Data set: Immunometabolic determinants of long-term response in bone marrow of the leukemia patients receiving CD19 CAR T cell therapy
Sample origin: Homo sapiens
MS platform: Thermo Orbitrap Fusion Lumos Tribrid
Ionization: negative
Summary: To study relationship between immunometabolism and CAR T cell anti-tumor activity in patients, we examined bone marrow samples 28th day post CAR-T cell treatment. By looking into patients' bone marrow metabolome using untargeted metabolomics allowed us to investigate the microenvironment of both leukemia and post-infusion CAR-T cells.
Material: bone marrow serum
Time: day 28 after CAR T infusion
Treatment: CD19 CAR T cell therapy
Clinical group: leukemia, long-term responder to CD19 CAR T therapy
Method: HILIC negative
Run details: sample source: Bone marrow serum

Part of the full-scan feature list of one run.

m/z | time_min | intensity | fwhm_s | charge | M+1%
450.1348 | 1.59 | 9.0e4 | 12 | - | -
307.1302 | 1.59 | 8.7e4 | 12 | - | -
759.5670 | 1.59 | 7.9e4 | 17 | - | -
224.0785 | 1.59 | 7.6e4 | 5 | - | -
203.9731 | 1.59 | 7.6e4 | 9 | - | -
257.1398 | 1.59 | 7.0e4 | 7 | - | -
216.0335 | 1.60 | 1.0e6 | 5 | 1 | 7
135.0451 | 1.60 | 8.3e5 | 6 | 1 | 7
471.7287 | 1.60 | 3.0e5 | 10 | - | -
224.0746 | 1.60 | 1.7e5 | 15 | - | -
267.0909 | 1.60 | 1.5e5 | 33 | - | -
265.0634 | 1.60 | 1.4e5 | 8 | - | -
117.0709 | 1.60 | 1.0e5 | 3 | - | -
204.0666 | 1.60 | 9.2e4 | 3 | - | -
299.1865 | 1.60 | 9.1e4 | 6 | - | -
243.1965 | 1.60 | 8.5e4 | 4 | - | -
207.0662 | 1.61 | 6.6e5 | 4 | - | -
155.0714 | 1.61 | 3.5e5 | 7 | - | -
295.1915 | 1.61 | 2.1e5 | 12 | - | -
300.0844 | 1.61 | 1.3e5 | 6 | - | -
232.5609 | 1.61 | 9.3e4 | 12 | - | -
390.2950 | 1.61 | 7.9e4 | 6 | - | -
166.9937 | 1.61 | 7.9e4 | 55 | - | -
239.1653 | 1.61 | 7.7e4 | 3 | - | -
387.1849 | 1.62 | 1.1e6 | 39 | 1 | 24
314.1029 | 1.62 | 1.6e5 | 5 | - | -
369.2648 | 1.62 | 1.2e5 | 8 | - | -
181.0507 | 1.62 | 1.2e5 | 9 | - | -
507.3309 | 1.62 | 9.8e4 | 7 | - | -
284.2233 | 1.62 | 7.9e4 | 3 | - | -
499.7606 | 1.62 | 7.5e4 | 4 | - | -
473.2886 | 1.63 | 6.4e5 | 7 | 1 | 31
427.2624 | 1.63 | 5.3e5 | 4 | 1 | 29
129.0525 | 1.63 | 3.0e5 | 11 | - | -
420.2088 | 1.63 | 2.8e5 | 7 | - | -
783.5794 | 1.63 | 2.7e5 | 3 | 1 | 60
226.0675 | 1.63 | 2.4e5 | 9 | - | -
307.1917 | 1.63 | 2.4e5 | 9 | - | -
511.3099 | 1.63 | 2.3e5 | 6 | 1 | 48
543.3312 | 1.63 | 2.1e5 | 7 | 1 | 43
392.3014 | 1.63 | 1.5e5 | 6 | - | -
472.2300 | 1.63 | 1.5e5 | 10 | 2 | 79
603.3494 | 1.63 | 1.2e5 | 22 | - | -
253.1347 | 1.63 | 1.2e5 | 47 | - | -
239.5871 | 1.63 | 1.1e5 | 27 | - | -
97.8232 | 1.63 | 9.5e4 | 6 | - | -
217.0030 | 1.63 | 9.0e4 | 16 | - | -
343.0857 | 1.63 | 8.9e4 | 3 | - | -
97.8214 | 1.63 | 8.9e4 | 5 | - | -
142.0203 | 1.63 | 8.1e4 | 24 | - | -
528.3102 | 1.63 | 7.8e4 | 18 | - | -
237.0768 | 1.64 | 1.7e5 | 5 | - | -
192.0666 | 1.64 | 7.7e4 | 8 | - | -
288.0043 | 1.64 | 7.5e4 | 7 | - | -
173.0204 | 1.65 | 1.0e5 | 2 | - | -
556.3527 | 1.66 | 1.8e5 | 25 | - | -
423.2394 | 1.66 | 1.1e5 | 8 | - | -
271.9630 | 1.66 | 8.3e4 | 37 | - | -
480.3099 | 1.67 | 1.1e6 | 67 | 1 | 28
341.9662 | 1.67 | 2.4e5 | 39 | - | -
221.0820 | 1.67 | 1.4e5 | 10 | - | -
407.1691 | 1.67 | 8.5e4 | 42 | - | -
369.2284 | 1.67 | 7.5e4 | 40 | - | -
193.0506 | 1.67 | 7.5e4 | 14 | - | -
509.3446 | 1.67 | 7.3e4 | 19 | - | -
238.0917 | 1.67 | 7.2e4 | 10 | - | -
172.0880 | 1.68 | 4.5e5 | 11 | 1 | 13
216.0778 | 1.68 | 4.3e5 | 13 | - | -
377.2699 | 1.68 | 9.5e4 | 7 | - | -
169.0506 | 1.68 | 8.2e4 | 9 | - | -
669.3900 | 1.68 | 8.0e4 | 4 | - | -
580.3626 | 1.68 | 5.9e5 | 27 | - | -
602.3475 | 1.68 | 2.0e5 | 28 | - | -
248.9605 | 1.68 | 7.7e4 | 5 | - | -
578.3472 | 1.69 | 6.3e5 | 27 | - | -
195.0663 | 1.69 | 5.2e5 | 7 | 1 | 12
263.0231 | 1.69 | 4.2e5 | 13 | - | -
112.0153 | 1.69 | 3.2e5 | 24 | - | -
256.0591 | 1.69 | 9.7e4 | 6 | - | -
568.3629 | 1.69 | 9.3e4 | 17 | - | -
173.0453 | 1.71 | 1.0e5 | 8 | - | -
167.1077 | 1.71 | 7.9e4 | 10 | - | -
506.3254 | 1.72 | 1.6e5 | 29 | - | -
652.4206 | 1.74 | 2.1e5 | 35 | - | -
504.3100 | 1.74 | 1.9e5 | 23 | - | -
214.1448 | 1.74 | 1.2e5 | 8 | - | -
194.9886 | 1.74 | 9.4e4 | 46 | - | -
144.0500 | 1.74 | 9.3e4 | 14 | - | -
331.1916 | 1.75 | 5.9e5 | 8 | 1 | 21
379.2501 | 1.75 | 7.8e4 | 21 | - | -
288.0400 | 1.75 | 7.7e4 | 15 | - | -
257.1759 | 1.76 | 4.5e5 | 10 | 1 | 16
271.0936 | 1.76 | 1.6e5 | 7 | - | -
91.0553 | 1.76 | 1.5e5 | 6 | - | -
445.1906 | 1.76 | 1.4e5 | 19 | - | -
327.2178 | 1.76 | 8.5e4 | 21 | - | -
196.9943 | 1.76 | 7.2e4 | 18 | - | -
185.1183 | 1.77 | 1.1e6 | 17 | 1 | 13
160.9373 | 1.77 | 2.3e5 | 8 | - | -
530.3024 | 1.77 | 2.0e5 | 41 | - | -
281.1759 | 1.77 | 1.1e5 | 26 | - | -
169.0407 | 1.77 | 1.0e5 | 31 | - | -
132.9234 | 1.77 | 1.0e5 | 50 | - | -
133.9917 | 1.77 | 9.4e4 | 16 | - | -
155.0615 | 1.78 | 6.0e5 | 17 | - | -
125.0357 | 1.78 | 3.1e5 | 8 | - | -
176.0353 | 1.80 | 7.3e4 | 28 | - | -
319.1916 | 1.81 | 9.4e5 | 7 | 1 | 21
507.2239 | 1.81 | 1.5e5 | 19 | 1 | 33
305.1758 | 1.81 | 8.1e4 | 10 | - | -
156.0649 | 1.81 | 7.2e4 | 11 | - | -
142.9441 | 1.81 | 7.1e4 | 52 | - | -
239.0854 | 1.82 | 3.5e5 | 13 | - | -
166.0146 | 1.82 | 1.2e5 | 52 | - | -
100.9259 | 1.82 | 1.1e5 | 55 | - | -
612.2620 | 1.82 | 1.1e5 | 26 | - | -
331.0607 | 1.83 | 7.1e5 | 7 | 1 | 14
394.0565 | 1.83 | 9.1e4 | 8 | - | -
83.0251 | 1.84 | 1.9e5 | 18 | - | -
158.9467 | 1.85 | 1.3e5 | 42 | - | -
367.0372 | 1.85 | 9.2e4 | 6 | - | -
341.2335 | 1.85 | 7.0e4 | 25 | - | -
160.9373 | 1.86 | 2.8e5 | 6 | - | -
325.2021 | 1.86 | 7.3e4 | 21 | - | -
118.9327 | 1.87 | 1.4e5 | 51 | - | -
173.0720 | 1.87 | 1.2e5 | 43 | - | -
461.1241 | 1.87 | 9.9e4 | 7 | - | -
156.9909 | 1.87 | 8.1e4 | 21 | - | -
211.0724 | 1.88 | 4.2e5 | 9 | 1 | 15
95.9522 | 1.88 | 2.1e5 | 14 | - | -
463.3068 | 1.88 | 9.8e4 | 18 | - | -
101.0244 | 1.89 | 1.0e6 | 10 | - | -
268.9973 | 1.89 | 1.9e5 | 12 | - | -
129.0310 | 1.89 | 1.4e5 | 10 | - | -
153.0193 | 1.89 | 1.2e5 | 17 | - | -
163.0401 | 1.89 | 1.2e5 | 27 | - | -
132.0454 | 1.89 | 1.1e5 | 29 | - | -
281.1146 | 1.89 | 7.0e4 | 6 | - | -
151.0513 | 1.90 | 6.8e5 | 10 | 1 | 9
316.1191 | 1.90 | 1.4e5 | 8 | - | -
216.8537 | 1.90 | 1.3e5 | 28 | - | -
119.0349 | 1.91 | 5.3e5 | 33 | - | -
160.9372 | 1.91 | 2.9e5 | 3 | - | -
138.0196 | 1.91 | 1.7e5 | 77 | - | -
212.0622 | 1.91 | 9.2e4 | 34 | - | -
249.0980 | 1.91 | 7.4e4 | 8 | - | -
211.0472 | 1.92 | 2.9e5 | 6 | - | -
287.2228 | 1.92 | 1.3e5 | 11 | - | -
223.0976 | 1.92 | 1.1e5 | 12 | - | -
187.0376 | 1.92 | 9.5e4 | 6 | - | -
119.0502 | 1.93 | 4.8e5 | 6 | - | -
317.1004 | 1.93 | 2.9e5 | 7 | 1 | 24
247.0588 | 1.93 | 1.8e5 | 9 | - | -
224.0733 | 1.93 | 1.1e5 | 17 | - | -
394.0363 | 1.93 | 9.9e4 | 6 | - | -
121.0658 | 1.94 | 1.0e6 | 7 | 1 | 9
295.1188 | 1.94 | 1.6e5 | 6 | - | -
225.0766 | 1.94 | 9.6e4 | 8 | - | -
469.2268 | 1.94 | 8.5e4 | 16 | - | -
331.1188 | 1.94 | 7.5e4 | 3 | - | -
660.3894 | 1.94 | 7.1e4 | 5 | - | -
255.1602 | 1.95 | 3.4e5 | 22 | 1 | 23
83.0138 | 1.95 | 9.9e4 | 12 | - | -
293.0546 | 1.95 | 9.3e4 | 13 | - | -
160.9373 | 1.96 | 2.5e5 | 11 | - | -
407.2805 | 1.96 | 1.6e5 | 10 | - | -
387.1412 | 1.96 | 1.2e5 | 14 | - | -
171.0564 | 1.97 | 4.1e5 | 32 | 1 | 12
131.0624 | 1.97 | 1.3e5 | 21 | - | -
130.0649 | 1.97 | 7.0e4 | 14 | - | -
219.0775 | 1.98 | 5.8e5 | 46 | - | -
389.0915 | 1.98 | 2.1e5 | 8 | - | -
289.1058 | 1.98 | 1.6e5 | 9 | - | -
179.1442 | 1.98 | 1.0e5 | 10 | - | -
179.0714 | 1.98 | 7.5e4 | 61 | - | -
279.0986 | 1.99 | 2.5e5 | 40 | 1 | 17
218.9969 | 1.99 | 1.1e5 | 13 | - | -
259.1914 | 1.99 | 9.9e4 | 10 | - | -
268.9735 | 1.99 | 9.7e4 | 26 | - | -
422.2552 | 1.99 | 7.1e4 | 27 | - | -
257.0779 | 2.00 | 4.3e5 | 9 | 1 | 14
85.0659 | 2.00 | 2.1e5 | 19 | - | -
187.0144 | 2.00 | 1.5e5 | 29 | - | -
129.0680 | 2.00 | 1.1e5 | 16 | - | -
147.0299 | 2.00 | 9.7e4 | 24 | - | -
419.1692 | 2.01 | 1.4e5 | 11 | - | -
225.0437 | 2.01 | 8.1e4 | 16 | - | -
271.9995 | 2.01 | 7.4e4 | 11 | - | -
222.9919 | 2.02 | 9.2e5 | 13 | - | -
211.0588 | 2.02 | 8.9e5 | 36 | - | -
243.1601 | 2.02 | 2.5e5 | 32 | 1 | 20
231.0514 | 2.02 | 1.5e5 | 18 | - | -
297.0747 | 2.02 | 9.9e4 | 16 | - | -
624.3893 | 2.03 | 6.9e5 | 35 | 1 | 37
650.4048 | 2.03 | 1.3e5 | 35 | - | -
168.0567 | 2.03 | 8.8e4 | 34 | - | -
265.0305 | 2.03 | 8.8e4 | 32 | - | -
653.4243 | 2.03 | 8.1e4 | 30 | - | -
101.0608 | 2.04 | 6.4e5 | 34 | - | -
648.3896 | 2.04 | 1.1e5 | 35 | - | -
148.9732 | 2.04 | 1.1e5 | 13 | - | -
94.9950 | 2.04 | 1.1e5 | 56 | - | -
261.1344 | 2.04 | 8.8e4 | 15 | - | -
159.0564 | 2.04 | 8.3e4 | 27 | - | -
227.0924 | 2.04 | 7.5e4 | 30 | - | -
228.9808 | 2.05 | 2.0e5 | 46 | - | -
303.0721 | 2.05 | 1.5e5 | 17 | - | -
296.0206 | 2.05 | 8.2e4 | 13 | - | -
220.0810 | 2.05 | 7.5e4 | 36 | - | -
267.0850 | 2.09 | 2.8e5 | 11 | - | -
299.1864 | 2.09 | 1.4e5 | 28 | - | -
303.1086 | 2.09 | 1.2e5 | 12 | - | -
199.1088 | 2.09 | 1.1e5 | 10 | - | -
284.0833 | 2.09 | 9.8e4 | 51 | - | -
172.0404 | 2.11 | 5.4e5 | 38 | - | -
307.1036 | 2.11 | 1.0e5 | 13 | - | -
300.0844 | 2.13 | 1.4e5 | 22 | - | -
265.1081 | 2.14 | 1.7e5 | 19 | - | -
234.0701 | 2.14 | 7.0e4 | 9 | - | -
209.0221 | 2.16 | 7.7e4 | 10 | - | -
194.9059 | 2.17 | 3.5e5 | 2 | - | -
263.9498 | 2.17 | 1.8e5 | 44 | - | -
123.9020 | 2.17 | 1.0e5 | 15 | - | -
233.0667 | 2.18 | 6.7e5 | 10 | - | -
274.0245 | 2.18 | 2.0e5 | 13 | 2 | 33
288.0039 | 2.18 | 1.1e5 | 4 | - | -
257.9473 | 2.18 | 8.1e4 | 62 | - | -
610.3736 | 2.19 | 1.4e5 | 14 | - | -
568.3628 | 2.20 | 7.2e4 | 27 | - | -
119.9760 | 2.21 | 8.1e5 | 43 | - | -
143.0713 | 2.22 | 4.4e5 | 14 | - | -
283.9994 | 2.22 | 1.9e5 | 15 | - | -
147.9465 | 2.22 | 9.7e4 | 28 | - | -
285.8879 | 2.22 | 9.4e4 | 32 | - | -
288.0186 | 2.22 | 8.0e4 | 10 | - | -
158.9494 | 2.24 | 2.4e5 | 4 | - | -
197.0432 | 2.25 | 2.0e5 | 11 | - | -
183.0119 | 2.25 | 8.5e4 | 21 | - | -
241.0833 | 2.26 | 9.7e4 | 12 | - | -
484.7361 | 2.26 | 9.7e4 | 18 | - | -
201.9575 | 2.26 | 5.7e5 | 165 | - | -
288.0088 | 2.26 | 2.6e5 | 96 | - | -
116.0099 | 2.26 | 2.2e5 | 101 | - | -
361.1658 | 2.26 | 1.4e5 | 12 | - | -
298.1198 | 2.26 | 8.2e4 | 31 | - | -
145.0870 | 2.27 | 3.6e5 | 17 | - | -
289.9991 | 2.27 | 3.5e5 | 225 | - | -
508.3412 | 2.27 | 2.9e5 | 38 | - | -
472.2301 | 2.27 | 2.1e5 | 18 | - | -
315.1461 | 2.27 | 1.6e5 | 30 | - | -
104.0100 | 2.27 | 1.2e5 | 31 | - | -
223.9964 | 2.27 | 1.1e5 | 25 | - | -
353.2161 | 2.27 | 8.3e4 | 40 | - | -
524.2788 | 2.27 | 7.8e4 | 28 | - | -
169.0506 | 2.27 | 7.5e4 | 25 | - | -
136.8917 | 2.28 | 6.4e5 | 18 | - | -
114.9492 | 2.28 | 2.7e5 | 65 | - | -
212.9108 | 2.28 | 2.0e5 | 7 | - | -
121.0444 | 2.28 | 1.4e5 | 20 | - | -
132.9002 | 2.28 | 1.3e5 | 10 | - | -
405.2651 | 2.28 | 1.3e5 | 12 | - | -
401.0881 | 2.28 | 1.3e5 | 7 | - | -
120.0166 | 2.28 | 7.5e4 | 32 | - | -
290.9972 | 2.28 | 7.1e4 | 18 | - | -
99.9258 | 2.29 | 7.6e5 | 70 | - | -
583.3819 | 2.29 | 3.2e5 | 27 | 1 | 24
485.7440 | 2.29 | 1.8e5 | 18 | 2 | 53
154.0371 | 2.29 | 1.1e5 | 18 | - | -
187.0513 | 2.29 | 9.6e4 | 43 | - | -
182.0319 | 2.29 | 8.9e4 | 57 | - | -
98.9491 | 2.29 | 8.1e4 | 54 | - | -
281.1396 | 2.29 | 7.6e4 | 8 | - | -
274.0834 | 2.29 | 7.5e4 | 11 | - | -
180.0667 | 2.29 | 7.4e4 | 8 | - | -
203.9731 | 2.29 | 7.3e4 | 44 | - | -
552.3319 | 2.29 | 7.2e4 | 15 | - | -
221.1547 | 2.30 | 1.2e6 | 56 | - | -
167.0349 | 2.30 | 2.1e5 | 10 | - | -
171.0775 | 2.30 | 1.4e5 | 33 | - | -
173.0091 | 2.30 | 1.3e5 | 34 | - | -
141.9654 | 2.30 | 1.0e5 | 14 | - | -
215.1288 | 2.30 | 9.4e4 | 36 | - | -
248.5817 | 2.30 | 8.7e4 | 16 | - | -
312.2546 | 2.30 | 8.6e4 | 10 | - | -
375.1793 | 2.30 | 7.7e4 | 20 | - | -
602.8442 | 2.30 | 7.3e4 | 10 | - | -
154.9478 | 2.31 | 8.5e5 | 93 | - | -
156.9446 | 2.31 | 7.2e5 | 68 | - | -
163.0765 | 2.31 | 7.0e5 | 17 | 1 | 14
202.0510 | 2.31 | 6.5e5 | 33 | - | -
179.0381 | 2.31 | 4.7e5 | 24 | - | -
118.9268 | 2.31 | 4.1e5 | 52 | - | -
196.9943 | 2.31 | 3.4e5 | 14 | - | -
217.0424 | 2.31 | 3.0e5 | 30 | 1 | 25
99.0088 | 2.31 | 2.3e5 | 21 | - | -
135.8947 | 2.31 | 2.1e5 | 18 | - | -
581.3662 | 2.31 | 2.0e5 | 24 | - | -
214.9653 | 2.31 | 1.9e5 | 13 | - | -
158.9431 | 2.31 | 1.8e5 | 59 | - | -
288.0128 | 2.31 | 1.8e5 | 206 | - | -
227.1289 | 2.31 | 1.7e5 | 20 | - | -
178.2966 | 2.31 | 1.4e5 | 12 | - | -
351.2183 | 2.31 | 1.4e5 | 11 | - | -
72.9931 | 2.31 | 1.4e5 | 60 | - | -
171.0663 | 2.31 | 1.2e5 | 20 | - | -
190.0510 | 2.31 | 1.2e5 | 59 | - | -
87.0451 | 2.31 | 1.1e5 | 22 | - | -
472.7322 | 2.31 | 1.1e5 | 11 | - | -
214.1449 | 2.31 | 1.1e5 | 18 | - | -
185.0819 | 2.31 | 1.1e5 | 32 | - | -
215.0925 | 2.31 | 1.0e5 | 23 | - | -
379.2516 | 2.31 | 1.0e5 | 16 | - | -
355.1583 | 2.31 | 1.0e5 | 7 | - | -
111.0312 | 2.31 | 1.0e5 | 24 | - | -
464.3147 | 2.31 | 9.6e4 | 19 | - | -
478.2943 | 2.31 | 9.6e4 | 27 | - | -
195.0663 | 2.31 | 9.5e4 | 23 | - | -
214.0581 | 2.31 | 9.2e4 | 12 | - | -
636.3508 | 2.31 | 8.4e4 | 18 | - | -
142.0203 | 2.31 | 8.3e4 | 28 | - | -
383.1900 | 2.31 | 7.8e4 | 6 | - | -
178.0510 | 2.31 | 7.7e4 | 15 | - | -
257.1396 | 2.31 | 7.5e4 | 13 | - | -
253.1081 | 2.31 | 7.5e4 | 17 | - | -
207.0510 | 2.31 | 7.3e4 | 43 | - | -
329.2338 | 2.31 | 7.2e4 | 13 | - | -
242.1762 | 2.32 | 1.2e6 | 20 | 1 | 16
119.0169 | 2.32 | 1.1e6 | 59 | - | -
246.0750 | 2.32 | 9.3e5 | 20 | 2 | 24
172.9580 | 2.32 | 9.2e5 | 13 | - | -
155.0018 | 2.32 | 9.1e5 | 59 | - | -
309.1710 | 2.32 | 7.5e5 | 22 | 1 | 19
94.9807 | 2.32 | 6.7e5 | 31 | - | -
232.9247 | 2.32 | 4.8e5 | 13 | - | -
283.0799 | 2.32 | 4.7e5 | 58 | - | -
263.9399 | 2.32 | 3.7e5 | 17 | - | -
220.1469 | 2.32 | 3.7e5 | 41 | - | -
228.1604 | 2.32 | 2.9e5 | 21 | - | -
226.0675 | 2.32 | 2.4e5 | 30 | - | -
221.0668 | 2.32 | 2.4e5 | 13 | - | -
127.9989 | 2.32 | 2.3e5 | 12 | - | -
253.1446 | 2.32 | 2.3e5 | 27 | - | -
351.1638 | 2.32 | 2.1e5 | 17 | - | -
579.3506 | 2.32 | 1.9e5 | 24 | - | -
162.0197 | 2.32 | 1.9e5 | 20 | - | -
233.0303 | 2.32 | 1.6e5 | 42 | - | -
111.0088 | 2.32 | 1.3e5 | 27 | - | -
213.1132 | 2.32 | 1.2e5 | 17 | - | -
145.0143 | 2.32 | 1.2e5 | 17 | - | -
112.9992 | 2.32 | 1.2e5 | 17 | - | -
319.2311 | 2.32 | 1.2e5 | 17 | - | -
114.0196 | 2.32 | 1.1e5 | 32 | - | -
247.0728 | 2.32 | 1.1e5 | 8 | - | -
279.6143 | 2.32 | 9.5e4 | 18 | - | -
290.1762 | 2.32 | 9.3e4 | 46 | - | -
292.8916 | 2.32 | 9.1e4 | 12 | - | -
337.2364 | 2.32 | 9.0e4 | 18 | - | -
238.0777 | 2.32 | 9.0e4 | 8 | - | -
233.9244 | 2.32 | 8.7e4 | 11 | - | -
116.0353 | 2.32 | 8.3e4 | 17 | - | -
146.0459 | 2.32 | 8.1e4 | 7 | - | -
298.2470 | 2.32 | 7.7e4 | 47 | - | -
226.1449 | 2.32 | 7.7e4 | 51 | - | -
192.1156 | 2.32 | 7.6e4 | 17 | - | -
254.9610 | 2.32 | 7.6e4 | 11 | - | -
245.1397 | 2.32 | 7.5e4 | 17 | - | -
476.2788 | 2.32 | 7.2e4 | 23 | - | -
243.1238 | 2.32 | 7.1e4 | 16 | - | -
148.0404 | 2.33 | 6.1e5 | 95 | - | -
265.0633 | 2.33 | 4.8e5 | 15 | - | -
365.2675 | 2.33 | 1.6e5 | 18 | - | -
269.0820 | 2.33 | 1.1e5 | 16 | - | -
232.9792 | 2.33 | 8.6e4 | 7 | - | -
88.0040 | 2.33 | 8.2e4 | 20 | - | -
166.0388 | 2.34 | 1.2e5 | 12 | - | -
136.9912 | 2.34 | 1.2e5 | 23 | - | -
297.1700 | 2.34 | 8.7e4 | 20 | - | -
157.0368 | 2.34 | 7.3e4 | 46 | - | -
137.8919 | 2.34 | 7.1e4 | 11 | - | -
127.0400 | 2.35 | 1.6e5 | 21 | - | -
299.1491 | 2.35 | 1.2e5 | 29 | - | -
255.1966 | 2.35 | 1.2e5 | 28 | - | -
86.0247 | 2.35 | 1.0e5 | 20 | - | -
221.0308 | 2.35 | 9.6e4 | 14 | - | -
264.9671 | 2.35 | 9.5e4 | 9 | - | -
313.1750 | 2.35 | 8.7e4 | 21 | - | -
224.0822 | 2.35 | 7.4e4 | 7 | - | -
283.2725 | 2.35 | 7.1e4 | 28 | - | -
172.0880 | 2.36 | 1.0e6 | 24 | 1 | 14
229.1445 | 2.36 | 4.8e5 | 11 | - | -
248.0800 | 2.36 | 2.5e5 | 17 | - | -
500.2789 | 2.36 | 9.1e4 | 28 | - | -
297.2800 | 2.36 | 8.0e4 | 24 | - | -
138.9707 | 2.36 | 7.6e4 | 12 | - | -
353.2161 | 2.36 | 7.2e4 | 12 | - | -
582.3784 | 2.37 | 1.1e6 | 28 | - | -
216.0778 | 2.37 | 9.3e5 | 24 | 1 | 13
267.9462 | 2.37 | 2.3e5 | 16 | - | -
269.9442 | 2.37 | 2.2e5 | 13 | - | -
201.1132 | 2.37 | 1.5e5 | 35 | - | -
